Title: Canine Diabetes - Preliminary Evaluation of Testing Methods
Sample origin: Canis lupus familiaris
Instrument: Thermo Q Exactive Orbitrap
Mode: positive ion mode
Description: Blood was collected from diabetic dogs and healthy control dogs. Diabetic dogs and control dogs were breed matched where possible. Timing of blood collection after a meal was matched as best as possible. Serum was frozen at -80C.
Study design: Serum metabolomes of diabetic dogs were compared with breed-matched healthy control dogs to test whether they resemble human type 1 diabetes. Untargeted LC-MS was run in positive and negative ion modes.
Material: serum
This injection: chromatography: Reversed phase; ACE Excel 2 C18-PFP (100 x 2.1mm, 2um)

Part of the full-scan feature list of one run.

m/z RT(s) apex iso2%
546.353 821 1.8e5 -
263.236 821 3.5e5 -
210.132 821 2.0e5 -
89.008 822 5.3e5 -
110.988 823 2.1e5 -
530.323 824 2.6e5 -
311.653 824 1.8e5 -
550.314 824 2.2e5 -
280.654 824 1.1e6 -
310.154 824 1.0e6 -
288.640 824 8.4e5 -
290.638 824 7.6e5 -
104.107 824 5.3e5 -
301.167 824 1.8e5 -
288.142 825 3.6e5 -
291.638 825 1.6e5 -
311.151 825 4.0e5 -
289.142 825 3.0e5 -
89.507 826 1.1e6 -
89.008 826 5.1e5 -
279.101 827 4.9e5 -
482.360 827 3.6e5 -
251.069 827 1.8e5 -
111.053 827 1.6e5 -
410.761 827 1.8e5 -
99.014 828 1.7e5 -
110.990 828 2.4e5 -
89.507 828 1.3e6 -
303.231 829 1.9e5 -
89.008 829 6.2e5 -
92.503 829 2.6e5 -
111.051 829 2.5e5 -
572.370 829 1.2e6 -
314.648 829 2.0e5 -
89.008 830 6.1e5 53
70.991 830 1.6e5 -
204.138 830 5.9e5 -
113.518 830 4.1e5 -
94.045 830 4.1e5 -
89.507 830 1.2e6 -
89.507 831 1.3e6 -
130.522 832 8.2e5 -
89.008 832 6.6e5 -
464.313 832 2.9e5 -
181.988 832 3.5e5 -
445.255 833 2.8e5 -
405.262 833 1.6e5 -
89.507 833 1.2e6 -
411.093 833 3.3e5 19
92.503 833 2.5e5 -
389.111 834 2.9e5 34
110.989 834 2.4e5 -
81.520 834 1.2e6 -
209.153 834 5.3e5 -
111.054 834 1.5e5 -
510.354 834 1.9e5 -
89.008 835 6.0e5 -
70.991 836 1.8e5 -
89.008 836 5.5e5 -
89.507 837 1.2e6 -
89.008 837 6.5e5 -
508.375 837 4.5e5 -
84.064 837 4.8e5 -
91.008 838 3.0e5 -
343.284 838 2.2e5 -
89.507 839 1.1e6 -
81.520 839 1.1e6 -
156.990 840 3.6e5 -
111.054 840 1.6e5 -
548.370 840 2.6e5 -
91.008 840 3.2e5 -
84.064 841 4.5e5 -
92.503 841 2.7e5 -
89.008 841 6.0e5 -
89.507 842 1.1e6 -
89.008 843 6.1e5 -
91.008 843 2.9e5 -
98.014 845 1.1e6 -
89.008 845 6.1e5 -
511.358 845 2.9e5 -
510.355 845 9.5e5 -
70.991 846 1.7e5 -
249.184 847 5.2e5 -
366.321 847 4.2e5 -
283.262 847 1.8e5 -
371.276 847 1.9e5 -
349.294 847 1.7e5 -
89.507 848 1.1e6 -
91.008 848 3.4e5 -
70.991 848 2.0e5 -
363.219 849 3.5e5 -
81.520 849 9.4e5 -
89.507 849 1.1e6 -
91.008 849 3.3e5 -
119.025 850 1.6e5 -
81.520 850 8.8e5 -
322.294 851 5.2e5 -
322.237 851 2.3e5 -
277.179 851 1.1e6 -
203.106 851 3.6e5 -
